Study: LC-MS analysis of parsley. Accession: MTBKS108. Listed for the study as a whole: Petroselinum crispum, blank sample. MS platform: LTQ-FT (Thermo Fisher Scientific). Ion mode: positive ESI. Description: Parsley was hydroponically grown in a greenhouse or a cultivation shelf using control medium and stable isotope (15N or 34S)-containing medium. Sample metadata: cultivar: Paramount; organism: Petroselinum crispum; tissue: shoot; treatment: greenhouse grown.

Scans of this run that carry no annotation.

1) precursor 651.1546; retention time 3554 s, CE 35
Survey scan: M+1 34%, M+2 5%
peak_mz: 271.029 403.122 433.062 475.044 519.086 565.063
Relative: 100 2 5 3 60 5

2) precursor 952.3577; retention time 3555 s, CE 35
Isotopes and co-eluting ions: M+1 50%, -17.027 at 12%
peak_mz: 271.250 301.099 478.273 519.255 605.473 638.184 744.502 787.835 790.252 801.169 820.179 838.268 854.145 902.521 907.457 921.197 930.008
Relative: 11 10 25 12 14 16 13 24 23 71 38 19 35 25 13 100 17

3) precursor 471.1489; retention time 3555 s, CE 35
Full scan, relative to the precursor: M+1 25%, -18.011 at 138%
peak_mz: 176.968 208.955 257.323 270.891 277.189 283.306 299.258 376.073 383.152 397.254 413.073 421.165 423.440 425.234 428.190 430.235 435.379 439.212 444.193 449.134 453.300 454.507
Relative: 12 16 18 15 7 15 14 7 16 16 16 15 8 16 24 16 18 22 10 17 100 13

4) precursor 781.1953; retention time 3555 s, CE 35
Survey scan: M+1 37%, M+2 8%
peak_mz: 271.027 433.133 475.067 519.115 533.307 695.036
Relative: 71 8 4 100 6 4

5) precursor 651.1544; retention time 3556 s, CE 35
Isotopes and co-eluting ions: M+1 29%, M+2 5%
peak_mz: 271.041 433.064 475.073 519.118 565.094
Relative: 100 5 5 63 6

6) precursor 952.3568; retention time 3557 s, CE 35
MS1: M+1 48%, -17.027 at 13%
peak_mz: 520.081 588.245 604.450 650.414 690.486 774.283 790.488 801.135 818.284 892.159 916.724 919.113 934.190
Relative: 22 18 7 24 9 35 19 100 37 35 16 32 11

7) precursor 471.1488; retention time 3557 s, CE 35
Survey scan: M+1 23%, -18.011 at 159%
peak_mz: 217.891 248.905 253.183 265.260 270.999 309.088 335.834 342.229 346.172 351.063 355.026 357.391 368.886 382.134 393.232 396.981 400.717 411.275 430.028 443.165 452.746 462.244
Relative: 19 19 50 19 21 20 21 27 16 17 17 19 22 25 20 35 32 26 26 25 100 44

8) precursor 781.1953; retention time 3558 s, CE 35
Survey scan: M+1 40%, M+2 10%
peak_mz: 271.067 433.168 475.234 501.174 519.136 533.148 695.017 763.198
Relative: 81 8 3 2 100 7 4 2

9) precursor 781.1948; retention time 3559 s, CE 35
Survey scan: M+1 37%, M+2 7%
peak_mz: 271.016 313.167 433.065 475.141 519.077 533.148 694.928 763.352
Relative: 70 2 7 3 100 7 3 2

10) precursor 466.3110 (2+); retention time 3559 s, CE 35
peak_mz: 146.936 278.905 314.041 337.078 341.199 358.202 385.349 402.280 425.169 429.295 446.176 448.226 473.213 486.463 490.313 517.227 534.320 535.424 561.193 574.321 578.345 622.374
Relative: 17 7 5 6 8 20 11 38 7 16 87 6 11 5 100 10 94 6 7 6 66 14

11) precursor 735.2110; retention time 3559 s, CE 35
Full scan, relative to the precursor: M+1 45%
peak_mz: 271.001 272.130 487.164 488.312 519.092 520.091
Relative: 100 67 8 7 30 41

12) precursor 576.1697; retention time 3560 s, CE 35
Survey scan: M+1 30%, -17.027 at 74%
peak_mz: 255.150 358.896 374.237 379.023 385.051 391.412 395.254 420.001 438.211 441.381 444.106 479.312 490.654 509.172 523.016 528.515 531.070 540.854 546.410 557.431 558.421 559.279
Relative: 4 3 3 4 4 3 100 3 21 3 5 4 3 5 3 3 3 9 3 15 32 5

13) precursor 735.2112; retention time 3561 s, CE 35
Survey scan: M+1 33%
peak_mz: 271.067 272.122 487.177 488.301 519.101 520.104
Relative: 100 56 5 7 28 34

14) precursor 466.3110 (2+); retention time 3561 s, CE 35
peak_mz: 147.037 190.891 253.241 336.992 341.318 358.218 367.164 385.010 402.218 429.195 446.285 448.325 449.371 473.284 486.386 490.280 517.360 534.258 561.175 574.445 578.268 622.312
Relative: 29 8 9 13 11 12 6 12 45 17 91 12 6 16 5 98 12 100 7 5 75 26

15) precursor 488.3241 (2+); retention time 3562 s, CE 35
peak_mz: 147.102 177.141 190.767 221.268 265.097 297.213 341.255 358.161 385.252 402.316 429.240 446.325 470.477 471.280 473.254 517.290 530.413 534.267 561.018 574.332 578.243 622.294
Relative: 29 7 11 7 6 7 13 11 13 28 29 71 9 13 40 16 7 100 7 10 71 30

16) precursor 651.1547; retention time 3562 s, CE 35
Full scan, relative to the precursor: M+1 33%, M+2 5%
peak_mz: 271.055 272.054 404.172 433.037 434.081 476.089 502.077 519.073 520.109 566.054 634.098
Relative: 100 80 3 2 7 4 3 19 85 9 4

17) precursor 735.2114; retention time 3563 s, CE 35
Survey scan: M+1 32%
peak_mz: 271.026 272.061 487.152 488.241 519.109 520.061 650.244
Relative: 100 59 5 7 29 37 2

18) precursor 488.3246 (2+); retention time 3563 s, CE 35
peak_mz: 147.079 174.960 177.198 190.961 235.010 309.217 322.914 341.288 358.339 384.902 402.264 429.194 446.240 468.998 470.599 471.293 473.139 517.126 534.216 561.160 578.347 622.402
Relative: 21 8 6 6 6 7 8 14 7 9 17 23 60 6 10 16 26 10 100 10 49 38

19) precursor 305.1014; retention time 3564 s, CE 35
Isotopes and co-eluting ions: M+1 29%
peak_mz: 203.024
Relative: 100

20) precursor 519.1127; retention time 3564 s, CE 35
peak_mz: 271.060 433.164 475.128 501.041
Relative: 100 21 3 3

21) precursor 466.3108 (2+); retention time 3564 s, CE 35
peak_mz: 147.048 278.658 297.099 341.297 358.222 385.280 402.346 409.411 422.693 429.106 446.337 448.183 448.914 473.164 486.114 490.387 517.201 530.495 534.308 578.399 622.389 666.207
Relative: 42 11 10 10 18 6 30 9 10 7 86 18 7 17 7 86 10 10 100 81 45 10

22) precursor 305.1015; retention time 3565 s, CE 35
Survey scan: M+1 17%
peak_mz: 202.965
Relative: 100

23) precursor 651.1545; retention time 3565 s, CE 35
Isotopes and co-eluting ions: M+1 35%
peak_mz: 271.044 272.050 403.310 433.089 434.165 475.168 476.216 519.272 520.115 565.375 566.156 634.177
Relative: 97 100 2 4 5 2 4 38 94 2 8 3

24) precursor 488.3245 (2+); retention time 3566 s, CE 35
peak_mz: 146.977 175.193 176.980 234.712 265.058 297.153 341.113 358.230 385.318 402.219 429.202 446.241 470.412 471.107 473.220 517.287 534.256 561.240 574.466 578.369 622.352 666.358
Relative: 36 16 11 11 10 9 13 11 21 24 26 66 16 38 51 18 100 13 13 95 58 17

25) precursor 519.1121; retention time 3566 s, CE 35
peak_mz: 271.007 433.013 475.198 501.178
Relative: 100 21 4 3

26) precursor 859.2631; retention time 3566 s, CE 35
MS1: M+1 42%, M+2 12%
peak_mz: 271.090 313.154 349.119 433.061 519.103 611.141 841.312
Relative: 73 3 2 7 100 5 3

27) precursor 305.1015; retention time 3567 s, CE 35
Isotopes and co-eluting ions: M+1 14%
peak_mz: 203.018
Relative: 100

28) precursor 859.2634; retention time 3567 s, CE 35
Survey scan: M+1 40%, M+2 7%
peak_mz: 271.164 313.241 433.169 519.068 611.303 841.294
Relative: 64 2 7 100 7 2

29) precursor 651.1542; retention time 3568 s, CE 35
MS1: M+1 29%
peak_mz: 271.005 272.048 403.250 404.165 432.976 434.000 475.192 476.215 519.155 520.110 565.028 566.112 608.166
Relative: 100 89 3 2 3 6 3 4 33 92 3 8 4

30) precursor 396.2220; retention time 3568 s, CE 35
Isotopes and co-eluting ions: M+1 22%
peak_mz: 118.909 126.898 144.955 147.002 147.893 212.750 230.948 232.073 248.969 265.992 343.070 360.211 361.014 378.173 379.263
Relative: 3 14 2 26 30 3 59 3 23 3 57 24 100 17 4

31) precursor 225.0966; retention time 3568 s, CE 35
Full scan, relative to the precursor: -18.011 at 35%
peak_mz: 104.912 126.027 127.050 136.985 147.060 151.027 163.040 165.093 167.019 177.170 179.005 181.203 182.985 183.974 189.051 193.047 195.170 197.043 206.926 208.022 209.084 211.031
Relative: 8 11 10 5 10 6 15 12 7 4 21 7 18 33 13 5 4 10 100 23 72 4

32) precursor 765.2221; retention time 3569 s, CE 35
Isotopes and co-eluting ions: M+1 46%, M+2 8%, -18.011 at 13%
peak_mz: 257.993 286.143 301.096 463.175 505.160 517.184 549.061 679.075 747.141
Relative: 3 6 100 4 3 5 57 10 3

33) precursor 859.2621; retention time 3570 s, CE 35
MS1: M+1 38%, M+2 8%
peak_mz: 271.075 433.051 519.102 611.234 840.957
Relative: 64 10 100 8 4

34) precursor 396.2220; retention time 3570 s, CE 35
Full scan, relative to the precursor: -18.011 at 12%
peak_mz: 118.967 120.040 126.886 147.024 147.922 212.868 229.289 230.941 232.031 238.798 248.950 266.045 292.029 298.951 336.286 337.316 342.309 343.059 350.266 359.785 361.125 378.281
Relative: 3 3 18 36 32 3 4 100 5 3 20 7 12 3 3 2 5 81 3 6 85 35

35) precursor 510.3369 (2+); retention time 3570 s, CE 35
peak_mz: 146.945 264.976 341.295 358.214 385.160 402.098 429.167 446.274 455.147 473.077 482.401 490.317 492.384 517.280 534.332 535.441 561.223 578.357 605.432 622.278 623.246 666.392
Relative: 7 6 7 5 11 13 15 39 6 18 8 76 9 18 73 9 13 100 7 46 6 19

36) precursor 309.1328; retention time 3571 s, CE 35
peak_mz: 118.962 126.930 146.892 175.092 185.129 199.062 203.105 210.886 213.152 217.059 227.182 229.063 245.124 255.228 263.074 273.172 291.155
Relative: 3 3 9 3 3 8 34 3 100 7 5 5 5 3 7 8 11

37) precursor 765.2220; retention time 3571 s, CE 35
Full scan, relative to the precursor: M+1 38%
peak_mz: 258.043 286.147 301.062 463.037 505.160 517.231 531.144 549.190 679.081 747.070
Relative: 4 7 100 4 5 5 3 56 11 3

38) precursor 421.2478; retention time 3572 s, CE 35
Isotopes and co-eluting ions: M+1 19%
peak_mz: 287.131
Relative: 100

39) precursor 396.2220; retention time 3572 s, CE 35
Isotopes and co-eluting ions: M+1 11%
peak_mz: 127.053 147.020 148.008 231.051 232.046 248.924 266.037 292.044 308.086 336.071 342.406 343.105 354.946 360.163 360.884 377.899 378.789
Relative: 20 29 39 56 6 26 7 7 3 3 11 66 3 17 100 26 6

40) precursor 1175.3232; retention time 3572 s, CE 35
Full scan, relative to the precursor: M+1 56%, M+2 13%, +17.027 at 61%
peak_mz: 588.476 721.544 934.318 995.631 1131.202
Relative: 67 98 100 52 59

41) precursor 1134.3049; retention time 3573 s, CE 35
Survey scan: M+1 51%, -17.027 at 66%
peak_mz: 433.349 485.100 491.199 538.229 1048.115 1073.520 1102.457 1115.598
Relative: 39 41 55 23 55 88 45 100

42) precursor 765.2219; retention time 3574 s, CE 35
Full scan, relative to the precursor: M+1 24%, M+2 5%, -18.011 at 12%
peak_mz: 258.102 286.136 301.060 343.137 463.084 505.140 517.236 549.103 679.082 746.848
Relative: 6 8 100 2 4 4 5 57 12 2

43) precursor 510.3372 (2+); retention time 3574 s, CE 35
peak_mz: 146.943 236.424 341.381 358.328 385.311 402.279 429.057 446.175 447.147 473.186 490.315 491.484 492.262 517.319 534.274 561.154 578.325 579.451 605.368 622.266 666.316 710.513
Relative: 14 9 11 11 17 24 9 18 14 13 79 12 10 13 100 20 63 20 11 82 29 19

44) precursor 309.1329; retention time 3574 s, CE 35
peak_mz: 119.082 147.052 165.057 171.091 175.031 184.999 197.152 199.003 201.125 203.125 211.173 213.035 217.119 227.083 229.188 243.158 245.029 255.099 263.109 273.143 291.102
Relative: 4 6 2 2 3 3 4 6 2 42 4 100 7 8 8 2 8 3 8 6 12

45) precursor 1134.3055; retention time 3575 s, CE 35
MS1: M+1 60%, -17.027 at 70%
peak_mz: 435.333 511.722 520.539 760.613 809.266 824.161 934.803 952.861 972.587 984.149 1000.351 1047.542 1053.448 1097.939 1100.875
Relative: 21 35 41 25 30 49 23 54 40 54 23 37 100 32 19

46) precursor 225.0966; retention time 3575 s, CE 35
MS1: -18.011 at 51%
peak_mz: 99.951 104.965 109.040 137.054 147.120 149.053 151.145 161.095 163.088 165.077 166.950 169.150 179.093 182.926 183.927 189.070 193.116 197.067 207.051 208.954 209.968 211.057
Relative: 5 6 3 5 12 4 3 3 9 9 8 4 12 11 27 17 3 13 100 46 5 3

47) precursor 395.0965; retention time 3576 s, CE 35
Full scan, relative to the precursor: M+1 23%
peak_mz: 118.983 127.009 147.047 165.094 212.998 231.028 273.012 291.094 377.167
Relative: 4 4 100 4 3 22 2 10 19

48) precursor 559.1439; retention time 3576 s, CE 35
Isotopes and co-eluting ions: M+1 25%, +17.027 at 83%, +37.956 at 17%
peak_mz: 195.181 242.260 278.337 332.238 377.987 395.251 429.284 438.345 469.803 471.269 475.422 478.389 479.388 499.524 506.571 518.834 529.355 530.203 541.415 542.291 548.623 550.841
Relative: 20 22 13 17 21 15 19 18 18 20 13 38 16 27 12 19 13 13 64 100 16 13

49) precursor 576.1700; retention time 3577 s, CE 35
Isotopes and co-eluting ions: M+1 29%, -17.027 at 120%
peak_mz: 223.212 224.864 280.994 285.000 323.151 385.413 396.107 401.357 415.161 427.236 430.380 489.674 490.350 502.141 526.417 533.229 534.247 540.907 542.253 558.844 559.622 567.459
Relative: 15 10 20 8 12 12 100 12 15 11 8 8 11 12 20 12 40 12 18 84 76 19

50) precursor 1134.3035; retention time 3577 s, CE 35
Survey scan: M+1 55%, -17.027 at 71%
peak_mz: 541.192 597.657 764.080 809.502 896.462 968.957 979.417 1090.356 1095.732 1115.113
Relative: 46 66 27 50 46 78 40 40 100 58

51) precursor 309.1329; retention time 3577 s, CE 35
peak_mz: 119.052 126.995 146.985 175.050 185.047 197.154 199.163 203.105 211.081 213.108 217.143 227.065 229.048 230.916 245.044 251.163 255.012 263.089 273.086 291.062
Relative: 3 2 9 2 2 3 9 33 2 100 8 4 7 3 6 2 4 9 4 13

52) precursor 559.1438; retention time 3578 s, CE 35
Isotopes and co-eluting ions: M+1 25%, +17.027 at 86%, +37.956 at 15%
peak_mz: 182.803 231.020 297.098 311.131 344.379 388.462 394.830 454.999 467.568 469.683 477.189 478.375 493.889 505.088 513.224 514.379 515.513 516.259 531.490 535.273 540.383 541.183
Relative: 12 13 11 31 15 12 62 14 24 12 14 20 14 20 12 18 12 14 14 11 26 100

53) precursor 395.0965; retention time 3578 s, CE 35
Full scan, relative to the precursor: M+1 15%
peak_mz: 119.027 127.031 146.992 165.032 212.920 231.092 273.114 291.069 377.284
Relative: 4 4 100 5 3 20 4 10 10

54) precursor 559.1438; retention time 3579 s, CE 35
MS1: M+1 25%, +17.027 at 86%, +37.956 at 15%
peak_mz: 181.131 253.298 311.269 329.367 341.265 385.326 394.308 478.100 479.296 485.219 496.120 501.324 516.129 526.890 529.399 531.431 532.511 541.259 542.143 543.275 544.388 551.255
Relative: 15 24 17 19 18 31 21 32 17 13 23 21 17 12 19 21 22 69 100 28 14 14

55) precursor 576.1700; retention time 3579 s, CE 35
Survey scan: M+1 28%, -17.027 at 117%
peak_mz: 206.155 350.995 395.107 396.023 400.809 424.138 429.358 446.297 452.185 469.105 489.278 490.098 524.193 526.709 533.296 534.623 540.653 542.406 558.463 559.469 561.272 561.948
Relative: 12 20 53 100 13 23 15 18 15 18 14 16 14 12 14 40 16 18 72 93 34 22

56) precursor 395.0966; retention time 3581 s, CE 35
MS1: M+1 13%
peak_mz: 119.001 126.917 146.932 165.064 213.036 231.003 273.109 291.056 377.029
Relative: 4 5 100 5 4 23 3 8 17

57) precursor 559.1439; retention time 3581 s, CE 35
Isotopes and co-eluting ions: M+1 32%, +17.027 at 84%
peak_mz: 160.087 230.864 255.036 271.210 317.134 341.914 347.917 358.279 371.209 378.926 427.276 453.020 474.458 478.926 485.161 515.254 526.569 531.346 541.493 542.384 543.053 549.813
Relative: 28 16 24 25 16 25 27 26 27 18 20 53 19 23 21 26 38 33 100 38 29 17

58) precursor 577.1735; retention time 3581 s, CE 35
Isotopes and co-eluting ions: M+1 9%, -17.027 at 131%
peak_mz: 177.194 185.103 203.065 204.155 264.973 283.219 395.091 396.198 402.065 429.248 447.411 475.565 490.243 517.010 522.247 530.981 534.318 540.854 558.304 559.245 559.906 567.729
Relative: 14 10 11 9 11 9 45 36 22 14 15 18 11 21 9 23 43 27 18 100 26 12

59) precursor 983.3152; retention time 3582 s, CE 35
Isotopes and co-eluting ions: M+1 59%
peak_mz: 313.112 349.154 367.161 385.026 433.175 483.123 519.022 525.012 561.012 571.276 596.839 633.158 651.301 735.205 746.972 759.070 819.077 836.821 877.459 947.118 964.998 965.623
Relative: 8 5 10 3 6 5 100 4 4 6 7 11 6 65 3 4 7 3 4 5 18 10

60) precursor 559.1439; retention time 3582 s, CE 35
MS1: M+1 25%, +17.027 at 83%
peak_mz: 231.132 255.240 311.114 329.118 359.194 376.810 394.486 395.122 406.263 411.391 427.970 450.541 469.329 473.325 478.164 513.682 515.145 521.230 531.047 540.433 541.265 550.029
Relative: 46 12 19 30 14 37 15 100 39 31 38 14 31 15 54 13 30 18 42 42 73 21
